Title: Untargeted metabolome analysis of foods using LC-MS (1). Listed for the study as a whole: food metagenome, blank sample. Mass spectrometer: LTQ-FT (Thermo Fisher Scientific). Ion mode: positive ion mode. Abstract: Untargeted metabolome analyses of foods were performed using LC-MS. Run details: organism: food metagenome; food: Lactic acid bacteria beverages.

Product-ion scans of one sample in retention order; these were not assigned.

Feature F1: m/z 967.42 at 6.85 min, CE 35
ProductMz	936.952	849.703
Height	100	46

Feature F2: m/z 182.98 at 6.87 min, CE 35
ProductMz	164.949	141.824
Height	6	100

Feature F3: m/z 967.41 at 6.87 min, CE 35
ProductMz	895.584	276.518
Height	90	100

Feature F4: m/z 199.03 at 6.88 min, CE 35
ProductMz	183.887	180.995	169.112	163.129	157.915	152.997	138.118	124.963	121.100	112.891	111.072	108.853	97.027	79.986
Height	15	100	10	34	71	19	6	9	14	11	35	8	29	7

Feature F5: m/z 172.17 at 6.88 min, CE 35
ProductMz	155.154	154.045	130.876
Height	4	20	100

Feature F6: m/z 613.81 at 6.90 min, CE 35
ProductMz	177.062
Height	100

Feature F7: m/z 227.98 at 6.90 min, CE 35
ProductMz	210.081	186.895
Height	18	100

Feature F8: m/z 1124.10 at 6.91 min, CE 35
ProductMz	516.775
Height	100

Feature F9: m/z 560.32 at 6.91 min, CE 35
ProductMz	546.059	541.537	524.096	521.821	519.123	514.122	479.744	428.300	413.277	357.415	210.194
Height	93	16	50	24	100	66	25	29	37	29	30

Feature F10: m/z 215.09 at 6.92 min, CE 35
ProductMz	197.059	186.943	168.918
Height	100	6	7

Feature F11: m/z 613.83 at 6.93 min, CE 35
ProductMz	604.095	578.524	317.904
Height	100	9	11

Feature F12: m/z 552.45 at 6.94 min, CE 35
ProductMz	535.446	255.259
Height	38	100

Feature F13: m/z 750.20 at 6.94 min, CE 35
ProductMz	717.804	566.266
Height	72	100

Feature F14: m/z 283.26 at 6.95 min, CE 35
ProductMz	265.181	247.167	242.030	239.019	225.179	202.979	191.207	150.933
Height	100	14	25	8	5	8	5	7

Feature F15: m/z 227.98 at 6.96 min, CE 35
ProductMz	210.218	192.080	186.995
Height	5	4	100

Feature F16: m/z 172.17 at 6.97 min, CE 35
ProductMz	162.829	155.081	154.015	130.942	130.088
Height	6	9	15	100	14

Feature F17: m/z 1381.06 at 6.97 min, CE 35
ProductMz	1077.014	917.955
Height	100	34

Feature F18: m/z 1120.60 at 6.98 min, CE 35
ProductMz	1049.655	778.085	463.296
Height	100	25	14

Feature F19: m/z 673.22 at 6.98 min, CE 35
ProductMz	654.408	649.857	636.799	625.981	405.756	297.173
Height	100	61	36	94	34	40

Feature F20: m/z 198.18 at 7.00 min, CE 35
ProductMz	180.935	180.002	163.205	157.095	138.940	136.880	128.085	121.101	97.864	96.952	85.020	78.899	73.938	68.956
Height	16	100	22	13	10	9	11	21	11	46	8	14	39	15

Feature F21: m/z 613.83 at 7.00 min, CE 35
ProductMz	578.924	571.064	514.005	326.102
Height	100	60	51	43

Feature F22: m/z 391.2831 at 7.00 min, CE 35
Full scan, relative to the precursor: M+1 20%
ProductMz	280.280	279.596	149.951	148.872
Height	20	100	19	35

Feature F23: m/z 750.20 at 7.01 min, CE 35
ProductMz	732.935
Height	100

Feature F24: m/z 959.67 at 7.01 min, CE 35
ProductMz	677.728	288.612
Height	100	22

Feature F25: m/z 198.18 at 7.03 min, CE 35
ProductMz	180.969	180.141	162.939	152.048	142.142	120.979	110.984	107.142	99.862	97.049	95.075	92.863	85.909	82.969
Height	39	100	25	40	18	36	25	39	26	72	19	16	35	16

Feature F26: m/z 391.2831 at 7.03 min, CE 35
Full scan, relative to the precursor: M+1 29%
ProductMz	347.381	346.109	342.373	288.058	280.018	278.944	260.729	233.279	167.073	150.086	149.010
Height	5	19	12	6	36	25	19	5	10	20	100

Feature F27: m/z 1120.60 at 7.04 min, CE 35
ProductMz	1028.608	1001.902	611.905
Height	100	18	23

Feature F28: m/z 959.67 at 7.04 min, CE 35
ProductMz	323.212
Height	100

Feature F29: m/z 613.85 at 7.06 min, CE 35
ProductMz	594.939	588.439	581.454	572.876	568.835	567.815	527.771	525.201	512.248	504.880	471.059	455.127	442.233	415.380
Height	30	17	19	54	14	31	77	28	100	23	33	70	62	52

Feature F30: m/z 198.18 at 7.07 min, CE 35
ProductMz	180.120	157.023	139.141	135.020	125.066	115.043	107.027	99.880	97.043	95.997	86.031	83.038
Height	100	83	24	43	12	34	40	22	13	39	19	59

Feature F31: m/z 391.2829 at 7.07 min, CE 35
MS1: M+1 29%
ProductMz	376.899	374.229	368.113	351.060	299.212	280.102	279.286	262.011	261.035	260.304	167.956	167.034	150.025	149.034
Height	8	31	31	18	9	33	26	7	29	19	12	13	17	100

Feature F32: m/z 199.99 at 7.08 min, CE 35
ProductMz	158.990
Height	100

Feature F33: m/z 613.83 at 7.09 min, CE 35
ProductMz	388.985	242.011
Height	100	80

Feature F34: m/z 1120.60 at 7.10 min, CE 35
ProductMz	1101.272	426.848
Height	48	100

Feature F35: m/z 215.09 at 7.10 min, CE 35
ProductMz	196.999	187.025	179.079	169.051
Height	100	6	9	7

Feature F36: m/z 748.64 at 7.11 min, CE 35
ProductMz	731.804	666.099	642.109
Height	24	47	100

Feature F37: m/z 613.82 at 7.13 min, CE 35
ProductMz	600.107	595.798	564.932	525.619	505.427	293.330
Height	56	70	78	60	100	21

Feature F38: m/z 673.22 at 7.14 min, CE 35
ProductMz	663.423	651.668	615.456	601.654	455.338	236.774
Height	100	16	12	51	46	22

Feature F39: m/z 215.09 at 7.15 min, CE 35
ProductMz	197.059	179.056	169.112
Height	100	5	10

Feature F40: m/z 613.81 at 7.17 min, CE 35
ProductMz	596.095	595.488	524.740	371.195
Height	62	25	100	42

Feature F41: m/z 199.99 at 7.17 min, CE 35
ProductMz	182.073	176.517	158.897
Height	7	7	100

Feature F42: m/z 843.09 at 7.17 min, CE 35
ProductMz	824.519
Height	100

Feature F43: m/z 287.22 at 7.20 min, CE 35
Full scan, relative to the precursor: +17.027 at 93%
ProductMz	269.210	262.230	258.956	251.029	245.940	241.156	223.998	206.100	199.077	160.883	124.929
Height	100	17	5	15	60	34	11	13	8	29	6

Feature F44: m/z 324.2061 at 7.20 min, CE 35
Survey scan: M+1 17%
ProductMz	307.294	269.197	268.162
Height	4	100	32

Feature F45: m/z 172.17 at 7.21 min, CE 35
ProductMz	153.989	130.957	129.902
Height	10	100	4

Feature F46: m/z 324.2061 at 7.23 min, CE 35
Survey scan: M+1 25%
ProductMz	268.158
Height	100

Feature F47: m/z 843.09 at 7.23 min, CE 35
ProductMz	838.481	825.740	815.866	564.394	304.844
Height	46	20	23	20	100

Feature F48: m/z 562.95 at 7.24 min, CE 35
ProductMz	545.976	288.800
Height	85	100

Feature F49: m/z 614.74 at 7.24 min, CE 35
ProductMz	606.051	602.278	573.048	540.325	489.176
Height	46	100	21	21	28

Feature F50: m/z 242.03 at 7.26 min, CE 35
ProductMz	224.094	200.960	135.061
Height	19	100	7

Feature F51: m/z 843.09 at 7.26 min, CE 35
ProductMz	824.841	679.126
Height	43	100

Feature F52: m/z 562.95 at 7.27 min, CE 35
ProductMz	545.164	524.792	516.720	452.380	433.162	419.236	219.759
Height	100	49	23	29	47	46	57

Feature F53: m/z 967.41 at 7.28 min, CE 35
ProductMz	949.721	528.888
Height	100	47

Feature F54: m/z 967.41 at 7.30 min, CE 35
ProductMz	505.432	468.434	268.899
Height	54	100	46

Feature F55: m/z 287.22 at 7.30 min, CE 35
ProductMz	269.055	260.113	245.904	241.153	227.070	225.934	225.018	209.090	202.954	188.991	186.935	132.877
Height	100	19	44	7	42	6	11	21	38	11	9	10

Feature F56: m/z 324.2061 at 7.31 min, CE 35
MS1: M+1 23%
ProductMz	269.278	268.161
Height	100	35

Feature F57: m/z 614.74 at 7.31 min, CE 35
ProductMz	568.159	554.842	325.269
Height	100	43	47

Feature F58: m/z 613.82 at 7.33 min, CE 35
ProductMz	454.088	356.917	353.410
Height	16	28	100

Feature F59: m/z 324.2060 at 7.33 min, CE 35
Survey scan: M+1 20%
ProductMz	269.201	268.212
Height	100	19

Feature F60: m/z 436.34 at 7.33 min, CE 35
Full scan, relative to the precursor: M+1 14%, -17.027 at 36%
ProductMz	418.181	391.159	323.995
Height	19	100	8
